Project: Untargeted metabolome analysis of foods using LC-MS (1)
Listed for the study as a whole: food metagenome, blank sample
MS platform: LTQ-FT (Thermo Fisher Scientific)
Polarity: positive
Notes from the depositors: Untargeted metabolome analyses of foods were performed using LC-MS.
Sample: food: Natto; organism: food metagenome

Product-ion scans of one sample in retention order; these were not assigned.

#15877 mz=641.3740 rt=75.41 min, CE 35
dominant, > 50 % | 605.3575, 623.5776, 490.5738, 396.4042, 622.6154, 604.5068, 568.9128
major, 20–50 % | 596.5816, 555.1140, 542.9201, 491.4955, 509.5394, 552.4793, 446.4648, 557.4166, 326.2449, 580.3957, 609.3032, 575.5933, 453.3199, 528.3680, 309.3314

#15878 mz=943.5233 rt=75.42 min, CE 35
dominant, > 50 % | 916.8154
major, 20–50 % | 897.3142, 865.9446, 843.3911, 615.7978, 925.0615, 882.7928, 899.9288, 352.1761, 914.3287, 930.9623, 639.8260
minor, 5–20 % | 827.9088, 844.0825, 760.6301, 830.8304, 907.0165, 692.4135, 709.3067, 803.3961, 375.2310, 515.4010

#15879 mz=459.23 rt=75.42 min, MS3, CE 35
dominant, > 50 % | 416.3280
major, 20–50 % | 262.2946, 415.2467
minor, 5–20 % | 261.2992, 305.3153, 244.2115, 243.3324, 304.3144
trace, ≤ 5 % | 154.9026, 234.2919, 136.9971, 308.0965, 334.3329, 359.2943, 449.5652, 389.2608

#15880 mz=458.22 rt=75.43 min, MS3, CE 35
dominant, > 50 % | 261.2917, 415.3255
major, 20–50 % | 304.2825, 243.2776
minor, 5–20 % | 440.2693, 291.0969, 263.1391, 233.6626, 155.2623, 219.1221, 305.1820
trace, ≤ 5 % | 179.1240, 138.0422, 163.0936, 360.6997, 151.1534, 250.8328, 362.1506

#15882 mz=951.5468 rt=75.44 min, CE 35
dominant, > 50 % | 476.3401
minor, 5–20 % | 458.1484, 878.1494, 933.7131, 335.3967
trace, ≤ 5 % | 914.5200, 942.1448, 415.1616, 915.6855, 933.0217, 755.9484, 868.7604, 651.9343, 559.1443, 653.4189, 493.5897, 819.8420, 680.4586, 661.4711, 870.1586

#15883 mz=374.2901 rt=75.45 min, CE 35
dominant, > 50 % | 356.2774
minor, 5–20 % | 338.2043
trace, ≤ 5 % | 148.0173, 328.0116, 130.0755

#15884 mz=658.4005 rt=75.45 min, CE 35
dominant, > 50 % | 640.8076, 317.2734
minor, 5–20 % | 481.0867, 592.4199, 478.9857, 586.4377, 478.0618, 639.5466, 517.2214, 623.1336, 430.2219, 414.3831, 641.9199, 535.5490, 507.7214, 571.9568, 474.2799, 540.3326, 322.2677, 609.0571, 412.9191, 521.8254

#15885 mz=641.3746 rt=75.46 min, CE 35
dominant, > 50 % | 622.5006, 623.5040, 605.4730
major, 20–50 % | 552.7482, 559.5692, 523.3405, 553.5594, 532.3347, 571.0552, 370.9509, 548.4016, 604.4548, 632.5182, 569.6695
minor, 5–20 % | 397.3348, 613.5891, 419.2928, 497.2241, 404.3731, 582.5329, 495.4169, 491.2582

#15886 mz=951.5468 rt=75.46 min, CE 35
dominant, > 50 % | 476.3190
major, 20–50 % | 477.3682
minor, 5–20 % | 892.5627, 459.4916, 934.3317, 758.1385, 839.5228, 850.9164, 669.9415, 755.2824, 708.1925, 922.9840, 568.2042, 770.4358, 335.0916, 792.4412
trace, ≤ 5 % | 776.9318, 539.4415, 870.3874, 706.5247, 938.0623, 935.7212

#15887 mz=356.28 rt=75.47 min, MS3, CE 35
dominant, > 50 % | 338.3338
major, 20–50 % | 130.0078, 328.1321, 148.0476
minor, 5–20 % | 105.9485, 310.1675, 226.2365
trace, ≤ 5 % | 233.4701, 209.1314, 339.6295, 347.3093, 251.3343, 143.9742, 310.8805, 292.3139

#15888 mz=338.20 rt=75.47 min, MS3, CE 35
dominant, > 50 % | 130.0639
major, 20–50 % | 209.1202, 191.1855, 310.3647
minor, 5–20 % | 296.3148, 108.8456, 159.2701
trace, ≤ 5 % | 216.2061, 320.0858

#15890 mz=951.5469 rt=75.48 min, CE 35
dominant, > 50 % | 476.3057
minor, 5–20 % | 458.2281, 933.1412, 924.4498, 819.5874, 335.2132
trace, ≤ 5 % | 893.3666, 910.9721, 885.1195, 627.9602, 876.4642, 496.6607, 837.4643

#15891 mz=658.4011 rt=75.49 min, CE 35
dominant, > 50 % | 640.8899, 317.0965
major, 20–50 % | 543.3861, 517.5611, 478.3139, 484.9506, 649.9056
minor, 5–20 % | 616.4612, 636.2820, 182.9483, 464.4275, 428.1596, 299.3635

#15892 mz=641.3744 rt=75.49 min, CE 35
dominant, > 50 % | 623.4990, 622.5805, 624.3974
major, 20–50 % | 578.0934, 553.3685, 631.7166, 612.0664, 491.4695, 596.2122, 510.4044, 614.7197, 482.2943
minor, 5–20 % | 533.6852, 591.1360, 605.4232, 511.4648, 580.6149, 535.3857, 312.2968, 331.2962, 369.2626, 426.3074

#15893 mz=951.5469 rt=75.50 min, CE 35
dominant, > 50 % | 476.2241
major, 20–50 % | 477.3572
minor, 5–20 % | 458.2741, 873.6660, 459.2685, 933.5681, 934.4152
trace, ≤ 5 % | 532.4621, 804.0042, 922.6494, 822.3735, 335.3851, 908.0854, 724.3826, 839.4355, 770.3582, 572.1889, 787.5798, 676.7309, 935.1932, 848.9824, 639.1374

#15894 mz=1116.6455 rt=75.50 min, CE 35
dominant, > 50 % | 1048.3943, 1050.7126
major, 20–50 % | 1041.3680, 1054.9088, 713.3303, 1098.0289, 985.3953, 1030.9524, 1066.3875, 998.0496
minor, 5–20 % | 1101.8043, 929.5293, 1061.8473, 547.1791, 1042.1394, 897.1708, 1020.3276, 958.7311, 1089.6658, 953.5708, 662.9731, 1073.2329

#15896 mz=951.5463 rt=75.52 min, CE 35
dominant, > 50 % | 476.1984
major, 20–50 % | 477.2839
minor, 5–20 % | 934.6772, 458.2408, 335.3659, 916.7953, 913.5533, 823.1700, 917.6800
trace, ≤ 5 % | 459.0105, 805.2125, 899.7681, 529.3174, 837.5267, 640.4597, 914.4111, 652.2894, 836.7292, 764.2346, 891.5970, 653.1644

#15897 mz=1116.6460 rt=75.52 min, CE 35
dominant, > 50 % | 953.2997, 1019.5511, 1055.4922, 1048.8916, 945.5870
major, 20–50 % | 784.7492, 995.7358, 664.4042, 1098.7062, 483.7114, 1042.1576, 839.2659, 1017.2224, 749.5637, 1051.8892, 638.2816, 997.9900, 639.5977
minor, 5–20 % | 838.3652, 1097.7184, 1095.2030, 841.1141

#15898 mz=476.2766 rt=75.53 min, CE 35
dominant, > 50 % | 460.2572
major, 20–50 % | 337.3837
minor, 5–20 % | 336.3743, 459.3831, 335.3610, 417.3358
trace, ≤ 5 % | 458.2407, 416.1624

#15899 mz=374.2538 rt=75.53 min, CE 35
dominant, > 50 % | 356.2936
major, 20–50 % | 338.2089
minor, 5–20 % | 328.1974
trace, ≤ 5 % | 147.9556, 130.0323

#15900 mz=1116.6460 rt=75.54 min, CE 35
dominant, > 50 % | 991.6121, 1074.1289, 981.4575, 954.3785
major, 20–50 % | 950.3275, 983.3724, 559.9895, 1098.5444, 820.9784, 979.6196
minor, 5–20 % | 712.2797, 952.4434, 1047.3976, 1001.7893, 933.7169, 1099.7430, 449.7812, 574.7750, 922.8232

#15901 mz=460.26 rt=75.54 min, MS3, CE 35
dominant, > 50 % | 417.4064
major, 20–50 % | 416.4348, 262.5994
minor, 5–20 % | 261.1920, 263.3823, 245.2525, 305.6442, 155.0940, 293.1829, 173.1531, 244.3056, 163.8717, 442.2119, 415.5877, 201.2155
trace, ≤ 5 % | 431.3887, 205.2185, 304.4602, 243.2849, 372.1656, 280.9839, 360.9916

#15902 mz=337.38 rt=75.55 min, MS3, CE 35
dominant, > 50 % | 259.4058, 120.0542, 301.3316, 211.1504, 151.0311, 105.0337, 191.1626, 107.0506, 109.3334, 134.1138, 121.9337, 159.1628, 291.1446
major, 20–50 % | 117.9277, 125.8600, 149.3333, 260.7720, 135.1866, 146.9351, 201.5078, 172.0542, 319.0620

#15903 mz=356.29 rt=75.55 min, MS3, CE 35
dominant, > 50 % | 338.3322, 328.0790, 148.0502, 129.9047
major, 20–50 % | 226.2595, 310.1899, 209.1821
minor, 5–20 % | 337.7045, 310.9504, 135.0396, 227.2561, 244.0827, 190.7318, 191.3375
trace, ≤ 5 % | 106.0554, 320.1381, 339.3484, 251.0403, 292.3503

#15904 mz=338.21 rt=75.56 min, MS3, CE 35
dominant, > 50 % | 130.0621, 209.1459
major, 20–50 % | 296.3773, 320.2955, 310.2478
minor, 5–20 % | 191.3109, 135.1232, 97.0841, 120.9834
trace, ≤ 5 % | 268.1753

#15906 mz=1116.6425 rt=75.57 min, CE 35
dominant, > 50 % | 1019.8685, 1098.5784
major, 20–50 % | 821.7269, 903.0399, 1007.1211, 1043.6735, 969.7496, 588.4968, 976.1493, 1048.6494, 925.9303, 1050.6962, 724.0372
minor, 5–20 % | 913.7838, 950.6392, 492.4846, 745.8745, 1041.9858, 763.5367, 744.2535, 643.4415, 556.5912

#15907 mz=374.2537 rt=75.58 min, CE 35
dominant, > 50 % | 356.2278
major, 20–50 % | 338.1930
minor, 5–20 % | 328.2129, 148.0002
trace, ≤ 5 % | 129.9030, 226.2840

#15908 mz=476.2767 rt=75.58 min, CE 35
dominant, > 50 % | 460.2768
major, 20–50 % | 337.2606
minor, 5–20 % | 459.4102, 336.2567, 335.3589, 417.3529
trace, ≤ 5 % | 458.4124

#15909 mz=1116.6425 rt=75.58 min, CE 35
dominant, > 50 % | 979.0212, 914.5741, 985.1375, 1085.8395, 1018.9519, 1102.2573, 1099.1704, 1100.8895, 760.0482, 1100.1040, 924.4734
major, 20–50 % | 824.5848, 1004.7059, 653.3795, 1055.9668, 1035.9230, 958.4198, 832.9882, 623.5117, 846.8035, 640.0802, 887.6792

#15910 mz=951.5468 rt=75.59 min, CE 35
dominant, > 50 % | 477.2911, 476.1851, 478.3215, 934.9006
major, 20–50 % | 527.0506, 892.6807, 881.9034, 907.9295, 895.4479, 608.4233, 336.3817, 426.3313
minor, 5–20 % | 915.4012, 935.8112, 720.5140, 841.4487, 459.3564, 887.8821, 877.6450, 610.5817, 709.2997, 822.3837

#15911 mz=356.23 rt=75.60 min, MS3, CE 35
dominant, > 50 % | 338.2687, 328.1552, 148.0421, 130.0237
major, 20–50 % | 310.4681, 209.1638
minor, 5–20 % | 226.1676, 135.0580, 191.3103, 105.8768, 143.9404, 311.2378
trace, ≤ 5 % | 244.1898, 257.7127, 189.3828

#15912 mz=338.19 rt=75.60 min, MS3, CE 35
dominant, > 50 % | 209.2551, 130.0488
major, 20–50 % | 310.3242, 191.2330, 320.2624
minor, 5–20 % | 134.9278, 149.1996
trace, ≤ 5 % | 296.6427, 158.1377, 108.9070, 196.3005, 292.1916, 309.5192, 112.9580

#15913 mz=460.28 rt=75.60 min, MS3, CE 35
dominant, > 50 % | 417.2293
major, 20–50 % | 263.3315
minor, 5–20 % | 416.5069, 262.2732, 261.2027, 243.3178, 442.3115, 244.3315, 306.2948, 304.6376, 245.3139
trace, ≤ 5 % | 175.1846, 154.9927, 431.1922, 361.2411, 293.3247, 205.2634, 276.3551, 193.2848, 135.1255, 220.1953, 154.1316

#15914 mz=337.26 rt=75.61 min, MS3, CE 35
dominant, > 50 % | 144.8042, 319.3237, 121.1426, 161.2636
major, 20–50 % | 301.0999, 124.2034, 159.3386, 145.9789, 165.1886, 104.7380, 151.8456, 202.2914
minor, 5–20 % | 111.8008, 173.8564, 178.1594, 116.9380, 106.0731, 263.2339, 164.2812, 255.0448, 281.5502, 201.2951

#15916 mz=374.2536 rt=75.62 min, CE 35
dominant, > 50 % | 356.2788
major, 20–50 % | 338.1483
minor, 5–20 % | 328.1830, 147.9401, 129.9530
trace, ≤ 5 % | 209.1918

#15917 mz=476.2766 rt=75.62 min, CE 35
dominant, > 50 % | 460.2948
major, 20–50 % | 337.3520, 459.3066, 336.3303
minor, 5–20 % | 335.3168, 458.3635, 417.2407
trace, ≤ 5 % | 416.4890, 262.2442

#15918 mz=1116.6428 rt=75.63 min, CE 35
dominant, > 50 % | 922.6244, 825.9419, 1045.8367, 1007.9128, 1108.0852, 884.9451, 943.7458, 1037.4434
major, 20–50 % | 1100.4031, 1034.5576
minor, 5–20 % | 1056.7258, 441.7963

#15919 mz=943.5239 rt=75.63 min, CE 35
dominant, > 50 % | 797.5627, 903.9484, 913.4409, 878.9189, 907.4559, 847.1865, 925.3039, 599.3443, 729.8431, 617.3032, 527.0307
major, 20–50 % | 625.3573, 791.3250, 477.3118, 553.5972, 773.3621, 726.5040, 904.8647, 754.2567, 388.3590, 404.3055, 686.5322

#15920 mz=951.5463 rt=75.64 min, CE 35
dominant, > 50 % | 476.1235
major, 20–50 % | 901.5162, 477.2625, 527.3202, 478.4399, 934.8538, 861.7097, 460.3812, 808.5455, 726.0715, 854.3744
minor, 5–20 % | 875.1198, 653.4709, 801.7468, 703.8134, 922.1797, 502.9567, 935.7326, 847.1100, 809.8679, 917.6560, 480.3434

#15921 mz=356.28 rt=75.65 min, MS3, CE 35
dominant, > 50 % | 328.2108, 338.1748, 148.0798
major, 20–50 % | 129.8882, 310.3815, 226.1485
minor, 5–20 % | 209.1590, 191.2395
trace, ≤ 5 % | 244.1957, 105.8146, 311.1383

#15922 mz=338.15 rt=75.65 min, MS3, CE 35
dominant, > 50 % | 129.8558, 209.0987
major, 20–50 % | 310.0775, 191.1458, 296.3308, 320.2716
minor, 5–20 % | 135.0929, 249.9529, 254.2767
trace, ≤ 5 % | 108.7522, 124.8364, 151.1451, 282.2880, 149.2665

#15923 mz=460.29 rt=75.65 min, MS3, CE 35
dominant, > 50 % | 417.2136
major, 20–50 % | 263.3020, 262.1586
minor, 5–20 % | 306.3503, 243.2853, 416.0701, 245.2855, 261.2339, 154.8632, 244.5144, 360.6765, 442.3490, 167.1401, 177.9888, 301.3265, 337.5222, 433.6180
trace, ≤ 5 % | 346.0588, 161.1753, 431.0364, 304.3419, 308.3762

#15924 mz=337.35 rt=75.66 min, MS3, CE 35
dominant, > 50 % | 319.4729, 226.1648, 108.1489
major, 20–50 % | 164.0123, 189.2718, 130.8168, 181.9377, 283.4001, 188.1714, 160.9464, 301.5423, 165.1260, 245.1499, 174.0977, 175.2938, 147.5833, 139.1509, 277.1306
minor, 5–20 % | 125.0263, 135.8852, 132.2352, 210.1147

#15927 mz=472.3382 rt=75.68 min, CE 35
dominant, > 50 % | 454.3003, 341.3385, 426.3070
major, 20–50 % | 315.3486
trace, ≤ 5 % | 300.2155

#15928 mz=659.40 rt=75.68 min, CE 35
dominant, > 50 % | 641.3530, 642.1309
major, 20–50 % | 317.2428, 547.0330, 593.5546, 554.2039, 572.7215, 650.3326, 385.2279, 647.4047, 624.3436
minor, 5–20 % | 643.8878, 562.5443, 556.6944, 538.8152, 560.4572, 441.4280, 599.3072, 614.4308, 580.5794, 632.6791, 318.0727

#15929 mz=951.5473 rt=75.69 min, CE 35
dominant, > 50 % | 476.3107, 527.1679, 477.3787, 905.7291
major, 20–50 % | 941.4832, 805.5735, 837.9859, 669.3419, 460.4996, 891.5697, 735.4285, 803.5142, 509.2883
minor, 5–20 % | 839.1994, 705.5933, 473.2603, 699.1605, 935.8029, 724.5160, 909.7836, 711.3486, 907.3552

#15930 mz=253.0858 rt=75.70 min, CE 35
dominant, > 50 % | 151.0039, 235.0943
major, 20–50 % | 217.0815, 225.0426
minor, 5–20 % | 238.0706, 197.1817, 207.0148, 174.9303, 236.8090, 199.1066, 103.1391
trace, ≤ 5 % | 137.0875, 169.1616, 167.1299

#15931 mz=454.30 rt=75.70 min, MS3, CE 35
dominant, > 50 % | 426.3434, 300.2213
major, 20–50 % | 408.3256
minor, 5–20 % | 282.2979, 436.3444
trace, ≤ 5 % | 341.4212

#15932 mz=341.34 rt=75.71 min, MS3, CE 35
dominant, > 50 % | 269.2322, 187.0568
major, 20–50 % | 251.4056
minor, 5–20 % | 252.0984, 98.0347, 143.0910
trace, ≤ 5 % | 173.0762, 323.4716

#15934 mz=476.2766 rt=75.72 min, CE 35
dominant, > 50 % | 458.2421, 335.3127
minor, 5–20 % | 415.1649
trace, ≤ 5 % | 261.2506, 433.2535

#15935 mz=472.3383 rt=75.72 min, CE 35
dominant, > 50 % | 454.2890, 341.3594
major, 20–50 % | 426.3139, 315.2754

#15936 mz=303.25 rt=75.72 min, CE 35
dominant, > 50 % | 267.2355, 285.1104
minor, 5–20 % | 241.1375, 249.3090
trace, ≤ 5 % | 228.8972, 286.3164, 275.2234

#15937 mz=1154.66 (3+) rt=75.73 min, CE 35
dominant, > 50 % | 1972.4567, 1995.8411, 1924.8334, 1929.0964
major, 20–50 % | 1937.9586, 1999.2228, 1935.5245, 1992.7728, 1998.2615, 1996.6541, 1909.1594, 1867.5917
minor, 5–20 % | 1916.4757, 1975.3259, 1931.1993, 1980.3317, 1456.5458, 1874.1882, 1093.5603, 1976.2565, 1961.3005, 1966.1057

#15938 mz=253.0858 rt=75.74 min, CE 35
dominant, > 50 % | 235.1944, 150.9382
major, 20–50 % | 152.0315
minor, 5–20 % | 217.2375, 128.9823, 170.1026, 166.2155, 198.0298, 244.0370, 146.9782, 178.9636, 109.1065, 224.9521
trace, ≤ 5 % | 135.1734, 123.0793, 164.8556, 97.0428, 206.2156, 195.0021, 107.0719, 188.9317

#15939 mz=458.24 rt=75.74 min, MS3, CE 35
dominant, > 50 % | 415.2759
major, 20–50 % | 261.2258
minor, 5–20 % | 243.1847, 304.4040
trace, ≤ 5 % | 440.3560, 154.9751, 429.2748, 173.0797, 378.4584

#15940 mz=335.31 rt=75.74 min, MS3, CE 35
dominant, > 50 % | 317.3000, 259.1655
major, 20–50 % | 159.2646, 261.2767, 137.0889, 161.1781
minor, 5–20 % | 144.9924, 163.1551, 147.0670, 108.7678, 191.1750, 149.0835, 130.9168, 118.8957, 121.0752, 253.1843, 157.0877, 173.0780, 211.1962, 175.0378, 134.8062, 299.3836

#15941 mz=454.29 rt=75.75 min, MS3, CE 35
dominant, > 50 % | 426.3421
major, 20–50 % | 300.2884
minor, 5–20 % | 408.4097, 282.2375, 436.3808, 341.4506

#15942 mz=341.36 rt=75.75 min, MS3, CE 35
dominant, > 50 % | 269.2517, 187.1115
major, 20–50 % | 252.1403, 251.4385
minor, 5–20 % | 142.9829, 98.1540, 186.2567
trace, ≤ 5 % | 129.0126, 295.3065, 323.3446

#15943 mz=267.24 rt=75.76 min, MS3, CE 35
dominant, > 50 % | 249.1407
major, 20–50 % | 231.2491, 171.0332, 185.1012
minor, 5–20 % | 193.2575, 211.3477, 179.2090, 164.9917, 139.0316, 175.1577, 196.9664, 189.2278
trace, ≤ 5 % | 95.0984, 111.0690, 160.9647, 143.0609, 124.8108, 153.2658, 96.9946, 183.0517, 205.2385, 128.9238

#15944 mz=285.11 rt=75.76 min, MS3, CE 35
dominant, > 50 % | 249.1513
major, 20–50 % | 267.1432
minor, 5–20 % | 211.2545, 157.0314, 167.1677, 168.9929
trace, ≤ 5 % | 197.3409, 186.1283, 214.9854, 206.8435, 231.2682, 183.1173, 139.2200, 173.1077, 257.2349, 166.1605

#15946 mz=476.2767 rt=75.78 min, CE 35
dominant, > 50 % | 458.2093, 335.3120
minor, 5–20 % | 415.3424
trace, ≤ 5 % | 261.2956

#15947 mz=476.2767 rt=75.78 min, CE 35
dominant, > 50 % | 458.2897, 459.2739, 335.3228
major, 20–50 % | 336.3785
minor, 5–20 % | 415.2287, 416.3027
trace, ≤ 5 % | 261.2876, 433.2176

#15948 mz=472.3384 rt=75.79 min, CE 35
dominant, > 50 % | 454.2667, 341.2697, 426.3791
major, 20–50 % | 315.3672
trace, ≤ 5 % | 436.2012, 408.3746, 252.2693
